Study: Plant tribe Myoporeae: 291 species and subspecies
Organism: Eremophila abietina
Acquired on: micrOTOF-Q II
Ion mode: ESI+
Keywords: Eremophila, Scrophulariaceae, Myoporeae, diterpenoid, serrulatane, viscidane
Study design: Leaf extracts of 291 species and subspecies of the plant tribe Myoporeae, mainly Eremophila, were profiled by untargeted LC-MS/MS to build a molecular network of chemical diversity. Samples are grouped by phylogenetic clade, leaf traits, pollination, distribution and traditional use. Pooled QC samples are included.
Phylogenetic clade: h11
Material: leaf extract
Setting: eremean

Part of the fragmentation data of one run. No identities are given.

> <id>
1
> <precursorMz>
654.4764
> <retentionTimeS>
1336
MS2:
255.1109,30;300.1833,30;
301.2166,31;313.2070,27;
331.2263,48;332.2130,27;
349.2397,56;619.4548,1000;
620.4593,479;621.4441,105

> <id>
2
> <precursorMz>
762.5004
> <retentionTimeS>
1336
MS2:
315.1904,35;317.2128,30;
329.2092,135;331.2309,26;
347.2222,1000;348.2243,223;
349.2351,130;350.2306,27;
367.2475,77;379.2476,896;
380.2495,242;381.2487,46;
397.2570,32;762.4940,29

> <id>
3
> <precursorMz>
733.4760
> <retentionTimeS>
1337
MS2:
137.1371,48;165.1243,54;
181.0858,60;285.2695,44;
301.2169,93;319.2243,1000;
320.2367,195;321.2404,62;
331.1911,57;345.2120,78;
363.2143,388;364.2155,106;
395.2390,706;396.2427,225

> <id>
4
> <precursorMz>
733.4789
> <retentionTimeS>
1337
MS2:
137.1269,81;165.1253,85;
181.0850,60;301.2167,95;
319.2271,1000;320.2289,322;
321.2378,103;345.2025,71;
363.2155,510;364.2149,112;
364.2751,57;395.2392,903;
395.3912,60;396.2496,193

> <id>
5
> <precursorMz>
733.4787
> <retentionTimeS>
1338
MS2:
181.0850,82;181.1227,36;
199.0943,45;301.2150,92;
319.2265,1000;320.2252,249;
321.2429,65;331.1931,43;
345.1959,45;363.2149,476;
364.2236,106;395.2431,694;
396.2447,165;397.2418,38

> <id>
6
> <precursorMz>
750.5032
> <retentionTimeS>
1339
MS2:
181.0856,33;319.2288,487;
320.2269,94;321.2423,24;
345.1998,26;363.2155,240;
364.2205,67;395.2427,1000;
396.2469,197;397.2439,40;
589.5234,22

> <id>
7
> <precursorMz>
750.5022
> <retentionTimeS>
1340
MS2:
137.1298,45;165.1288,42;
181.0833,30;301.2113,34;
319.2263,571;320.2313,114;
321.2380,40;339.2517,40;
363.2175,242;364.2189,55;
395.2410,1000;396.2451,224;
397.2353,32;589.4640,30

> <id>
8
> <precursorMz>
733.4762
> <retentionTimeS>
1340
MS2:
137.1314,66;165.1274,74;
181.0878,39;301.2157,68;
303.2301,62;319.2246,1000;
320.2282,180;321.2364,45;
331.1863,34;339.2529,51;
363.2172,353;364.2151,122;
395.2413,713;396.2479,158

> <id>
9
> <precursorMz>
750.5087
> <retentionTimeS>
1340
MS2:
147.1172,37;165.1290,32;
199.0948,25;301.2108,39;
319.2286,361;320.2268,162;
321.2361,45;331.1862,27;
363.2162,273;364.2162,54;
395.2410,1000;396.2465,203;
397.2485,37;413.2491,25

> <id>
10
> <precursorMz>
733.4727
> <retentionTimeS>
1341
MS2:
181.0863,62;301.2187,101;
303.2333,45;313.1776,53;
319.2260,1000;320.2332,218;
321.2504,66;331.1856,65;
347.2238,33;363.2219,340;
364.2170,91;395.2426,678;
396.2458,209;397.2940,41

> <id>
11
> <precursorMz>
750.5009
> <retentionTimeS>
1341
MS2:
165.1269,34;301.2415,25;
319.2259,581;320.2269,106;
321.2423,53;331.1800,28;
345.2263,37;363.2184,196;
364.2138,57;381.2133,29;
395.2404,1000;396.2426,200;
397.2542,41;589.5179,24

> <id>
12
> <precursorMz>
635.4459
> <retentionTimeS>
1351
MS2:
97.0978,61;98.1071,60;
107.0849,149;125.0954,1000;
143.1232,53;295.1761,68;
313.2150,93;331.1851,52;
345.1924,59;345.2543,55;
379.3185,199;462.8155,52;
585.4940,72;603.4332,57

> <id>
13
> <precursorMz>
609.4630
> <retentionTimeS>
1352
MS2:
109.0983,157;161.1361,142;
223.1264,142;239.1302,96;
283.2074,263;301.2158,965;
302.2130,196;305.2121,129;
317.2127,155;318.2127,115;
319.2245,1000;320.2326,234;
335.2219,152;337.2402,258

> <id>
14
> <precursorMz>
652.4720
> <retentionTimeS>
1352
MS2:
97.1011,77;107.0838,71;
123.1189,59;125.0943,1000;
177.1244,59;297.2221,62;
331.1805,59;347.2359,68;
361.3163,80;363.2149,63;
366.2153,62;379.3171,198;
380.3295,120;381.2482,76

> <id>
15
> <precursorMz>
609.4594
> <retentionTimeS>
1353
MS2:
173.1294,128;179.1039,123;
239.1254,182;273.2183,260;
283.2037,240;299.1888,131;
301.2140,830;305.2177,138;
317.2098,222;319.2266,1000;
319.3231,116;320.2299,238;
335.2233,122;337.2419,237

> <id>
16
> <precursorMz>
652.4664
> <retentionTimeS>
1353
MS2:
107.0824,127;109.0969,105;
125.0956,1000;199.1370,144;
303.2314,62;313.1714,58;
329.1782,87;347.2088,100;
361.3134,54;362.3108,79;
365.2368,64;379.3224,198;
379.3705,116;380.3247,91

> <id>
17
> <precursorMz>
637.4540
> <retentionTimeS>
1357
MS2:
107.0855,67;229.1026,85;
269.1890,79;287.2044,162;
297.1907,106;301.2130,76;
315.1935,476;316.1949,129;
329.2073,88;333.2083,214;
347.2187,1000;348.2115,140;
365.2308,199;619.4554,106

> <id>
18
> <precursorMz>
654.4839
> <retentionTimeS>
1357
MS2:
125.0971,139;287.2056,222;
297.1921,111;315.1896,353;
316.1954,106;329.2045,136;
333.2052,233;347.2233,1000;
348.2267,393;365.2279,282;
366.2386,108;601.4444,124;
619.4514,285;620.4504,105

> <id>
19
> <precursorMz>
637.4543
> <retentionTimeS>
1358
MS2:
179.0891,94;269.1876,107;
287.1978,143;297.1826,116;
315.1983,452;316.2003,146;
329.2128,109;333.2032,295;
347.2206,1000;348.2246,209;
365.2394,257;366.2273,93;
601.4525,85;619.4432,91

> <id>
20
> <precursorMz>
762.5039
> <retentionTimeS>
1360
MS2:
135.1129,61;231.1463,58;
253.1867,55;315.1931,92;
329.2072,126;331.2186,94;
347.2196,984;348.2247,398;
349.2316,204;367.2476,138;
367.2838,114;379.2469,1000;
380.2494,261;381.3014,60

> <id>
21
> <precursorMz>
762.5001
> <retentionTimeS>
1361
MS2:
196.1108,35;297.1829,45;
315.1874,44;317.2557,36;
329.2019,45;331.2231,49;
347.2219,1000;348.2247,259;
349.2313,143;367.2445,165;
379.2473,948;380.2527,223;
381.2383,41;427.2590,38

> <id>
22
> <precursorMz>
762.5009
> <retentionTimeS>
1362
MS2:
195.0909,26;287.1954,27;
315.1932,51;329.2082,75;
330.1985,25;331.2269,63;
347.2202,1000;348.2257,213;
349.2397,159;350.2364,37;
367.2611,60;379.2458,835;
380.2476,213;381.2477,60

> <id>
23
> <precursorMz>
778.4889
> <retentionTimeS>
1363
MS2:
137.1296,45;165.1228,55;
181.0865,55;313.1738,34;
317.2129,37;331.2146,29;
361.2020,60;363.2109,240;
364.2211,90;393.2415,29;
395.2400,1000;396.2419,233;
397.2654,28;398.2719,26

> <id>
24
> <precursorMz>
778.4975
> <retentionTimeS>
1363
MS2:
165.1254,40;181.0848,58;
259.1083,30;317.1990,27;
331.1956,27;345.2023,37;
361.2177,26;363.2163,351;
364.2171,96;393.2662,30;
395.2431,1000;396.2414,266;
397.2421,56;398.2350,35

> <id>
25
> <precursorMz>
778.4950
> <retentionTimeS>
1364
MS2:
137.1307,33;181.0864,31;
199.0942,21;331.1876,29;
363.2184,267;364.2169,90;
395.2418,1000;396.2432,266

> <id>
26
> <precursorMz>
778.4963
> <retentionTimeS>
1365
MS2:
137.1293,24;165.1242,29;
181.0824,29;313.1787,28;
331.1940,24;345.2043,32;
363.2149,296;364.2163,59;
395.2423,1000;396.2430,234;
397.2482,29

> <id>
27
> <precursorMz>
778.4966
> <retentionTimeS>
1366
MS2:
165.1278,27;181.0855,46;
345.2048,33;363.2155,264;
364.2197,58;395.2408,1000;
396.2442,241;397.2414,31

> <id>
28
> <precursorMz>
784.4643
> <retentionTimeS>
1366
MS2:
389.2286,595;417.2216,485;
418.2292,302;493.4545,91;
782.4461,119;784.4673,1000

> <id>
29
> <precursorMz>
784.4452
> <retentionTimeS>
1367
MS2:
389.2350,741;390.2211,197;
417.2281,1000;418.2342,303;
529.2002,148;711.1316,145;
748.0757,183

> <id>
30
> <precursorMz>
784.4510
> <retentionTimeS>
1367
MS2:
325.2911,215;389.2416,643;
417.2219,1000;418.2307,215;
529.2092,165;731.5864,159

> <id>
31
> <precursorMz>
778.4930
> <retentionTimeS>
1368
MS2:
165.1274,31;181.0853,36;
313.1920,25;331.1905,23;
345.1996,44;363.2138,307;
364.2186,71;395.2422,1000;
396.2465,244;397.2465,41

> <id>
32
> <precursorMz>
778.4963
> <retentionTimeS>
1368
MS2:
165.1265,21;181.0858,45;
363.2151,271;364.2198,69;
395.2408,1000;396.2432,218;
397.2488,39

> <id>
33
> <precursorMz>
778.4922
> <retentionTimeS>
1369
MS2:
181.0836,20;345.2038,24;
363.2154,249;364.2157,47;
395.2425,1000;396.2443,209;
397.2395,33

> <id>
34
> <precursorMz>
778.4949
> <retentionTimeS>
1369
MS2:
137.1314,32;165.1268,25;
181.0847,23;199.0939,21;
331.1927,29;345.2001,39;
363.2137,265;364.2173,82;
395.2417,1000;396.2455,214;
397.2431,37

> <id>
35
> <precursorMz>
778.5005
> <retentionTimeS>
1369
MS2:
137.1298,21;165.1255,24;
181.0820,30;331.1942,31;
345.2054,26;363.2139,231;
364.2263,52;395.2416,1000;
396.2425,250;397.2490,32

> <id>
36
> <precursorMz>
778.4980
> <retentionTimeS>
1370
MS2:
137.1315,23;181.0890,39;
345.2060,34;363.2157,272;
364.2194,75;395.2413,1000;
396.2444,218;397.2485,40

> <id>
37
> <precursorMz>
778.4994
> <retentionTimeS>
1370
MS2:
137.1317,34;165.1257,21;
181.0898,22;331.1904,26;
345.2021,33;363.2173,242;
364.2175,52;395.2410,1000;
396.2455,246;397.2455,51

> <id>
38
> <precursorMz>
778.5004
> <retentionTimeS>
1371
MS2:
331.1919,26;345.2027,32;
363.2156,266;364.2215,37;
364.2755,23;395.2405,1000;
396.2441,201;397.2497,28

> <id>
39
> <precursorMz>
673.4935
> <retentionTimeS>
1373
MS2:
81.0756,82;149.1336,159;
163.1488,124;271.2359,124;
277.2502,99;289.2595,141;
299.1979,127;307.2624,1000;
308.2665,178;317.2048,112;
331.2332,217;349.2387,315;
350.2407,99;673.4922,156

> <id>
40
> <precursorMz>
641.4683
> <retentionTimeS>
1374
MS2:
95.0845,105;107.0813,85;
123.0859,62;147.1150,108;
243.2109,73;299.2017,117;
307.2637,76;315.1872,66;
317.2117,1000;318.2230,190;
319.2241,116;335.2166,69;
623.4553,115;641.4752,66

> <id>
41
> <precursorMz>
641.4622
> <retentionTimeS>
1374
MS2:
107.0826,110;135.1150,105;
137.1269,80;193.1367,74;
269.1792,77;289.2460,100;
299.1981,197;300.1947,86;
307.2628,153;317.2114,1000;
318.2124,217;319.2207,78;
335.2224,102;347.2299,67

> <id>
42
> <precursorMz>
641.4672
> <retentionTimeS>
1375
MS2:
67.0522,44;149.1294,50;
151.1142,37;163.1487,51;
289.2572,85;298.1933,37;
299.2056,42;305.2386,60;
307.2640,174;317.2078,1000;
318.2197,200;335.2119,38;
365.2725,38;623.4641,60

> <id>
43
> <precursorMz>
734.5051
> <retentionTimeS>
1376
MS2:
285.2285,137;303.2289,227;
315.1957,87;321.2473,172;
329.2040,178;347.2205,1000;
348.2189,268;365.2260,99;
379.2480,524;380.2487,118;
397.2500,150;699.4780,958;
700.4872,604;701.4817,128

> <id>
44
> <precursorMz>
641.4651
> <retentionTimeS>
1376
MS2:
109.1006,38;271.2402,67;
273.2121,49;289.2482,54;
289.2850,47;299.1987,122;
307.2589,211;308.2716,54;
317.2116,1000;318.2106,261;
319.2157,85;335.2220,62;
623.4686,55;641.4661,40

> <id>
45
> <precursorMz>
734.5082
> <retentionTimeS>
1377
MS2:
303.2312,291;315.1895,97;
321.2385,139;347.2181,907;
348.2279,162;361.2395,98;
365.2315,121;379.2413,621;
397.2623,284;398.2558,96;
699.4832,1000;700.4824,465;
701.4821,112;717.4834,123

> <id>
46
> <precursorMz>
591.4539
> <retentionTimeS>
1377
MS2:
93.0700,106;95.0853,182;
109.1009,167;147.1145,182;
161.1310,111;163.1441,109;
199.1465,111;265.2012,115;
273.2177,105;283.2036,188;
301.2160,914;302.2171,214;
319.2250,1000;320.2283,347

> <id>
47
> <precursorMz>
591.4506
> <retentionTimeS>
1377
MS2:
95.0844,165;109.1019,95;
121.1047,102;135.1137,117;
147.1168,110;161.1326,111;
245.1529,142;255.2069,215;
273.2208,172;283.2047,146;
301.2136,683;302.2135,246;
319.2246,1000;320.2292,149

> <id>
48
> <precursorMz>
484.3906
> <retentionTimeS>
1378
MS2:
71.0470,176;81.0687,586;
93.0697,280;107.0869,280;
135.1160,1000;136.1278,108;
137.0962,142;153.1260,835;
219.2109,150;237.2186,692;
238.2307,133;303.2629,114;
389.3427,828;390.3396,391

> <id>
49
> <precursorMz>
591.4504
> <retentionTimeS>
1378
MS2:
95.0845,148;109.1020,137;
119.0854,92;123.1170,122;
159.1145,87;161.1282,92;
231.1341,114;255.2092,208;
273.2243,136;283.2065,109;
301.2156,734;302.2156,220;
319.2252,1000;320.2299,209

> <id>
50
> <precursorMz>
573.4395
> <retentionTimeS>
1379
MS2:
93.0668,71;95.0869,67;
123.1169,60;135.1225,62;
149.1352,60;245.1711,66;
255.2092,68;256.2100,59;
273.2254,115;274.2458,68;
283.2055,112;301.2189,422;
319.2266,1000;320.2339,243

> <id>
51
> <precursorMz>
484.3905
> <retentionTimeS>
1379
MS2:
81.0694,549;93.0703,259;
95.0858,115;107.0848,274;
123.1141,106;135.1159,1000;
136.1184,141;137.0961,170;
153.1268,621;219.2092,142;
237.2199,658;238.2244,141;
389.3395,969;390.3413,325

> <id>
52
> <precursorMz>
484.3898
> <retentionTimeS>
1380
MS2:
79.0552,76;81.0689,520;
93.0696,239;95.0845,83;
107.0852,188;135.1160,1000;
136.1183,100;137.0952,139;
153.1269,583;219.2076,91;
237.2197,529;238.2259,121;
389.3403,873;390.3428,232

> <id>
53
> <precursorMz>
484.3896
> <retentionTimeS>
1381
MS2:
81.0697,589;93.0708,258;
107.0855,167;109.0995,96;
121.0984,88;135.1160,959;
136.1188,111;137.0942,207;
153.1262,780;219.2082,128;
237.2205,724;238.2293,95;
389.3395,1000;390.3411,300

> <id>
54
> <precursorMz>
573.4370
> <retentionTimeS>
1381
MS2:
81.0696,67;93.0701,71;
95.0822,78;133.0998,65;
147.1121,113;173.1290,75;
255.2081,151;273.2226,126;
283.2170,73;301.2124,583;
302.2181,111;319.2265,1000;
320.2247,262;321.2317,79

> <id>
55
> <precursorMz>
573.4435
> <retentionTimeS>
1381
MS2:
95.0847,92;107.0843,82;
109.1007,158;135.1115,141;
145.0990,83;147.1133,91;
245.1544,94;255.2150,224;
273.2202,260;291.2375,81;
301.2162,525;302.2206,148;
319.2274,1000;320.2268,303

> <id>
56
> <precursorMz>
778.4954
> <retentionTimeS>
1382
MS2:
137.1277,35;165.1225,25;
181.0867,29;313.1894,22;
331.1847,29;345.2048,26;
363.2149,271;364.2149,65;
395.2419,1000;396.2456,266;
396.3440,27;397.2502,47

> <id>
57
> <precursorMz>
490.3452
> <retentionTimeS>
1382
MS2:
95.0883,37;119.0935,36;
203.1703,39;237.2178,36;
271.2304,44;429.3313,1000;
430.3422,214;431.3290,35

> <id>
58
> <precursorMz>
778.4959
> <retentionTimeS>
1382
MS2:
137.1300,45;165.1267,21;
181.0860,45;331.1866,21;
345.2072,36;363.2155,296;
364.2169,67;395.2413,1000;
396.2452,206;397.2440,28

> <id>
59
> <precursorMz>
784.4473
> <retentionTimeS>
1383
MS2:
135.1192,48;153.1238,55;
184.0941,44;389.2298,149;
417.2279,1000;418.2335,239

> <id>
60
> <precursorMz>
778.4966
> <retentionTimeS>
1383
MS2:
165.1255,25;181.0844,35;
331.1884,22;345.2104,24;
363.2154,289;364.2192,69;
395.2421,1000;396.2437,222;
397.2492,31
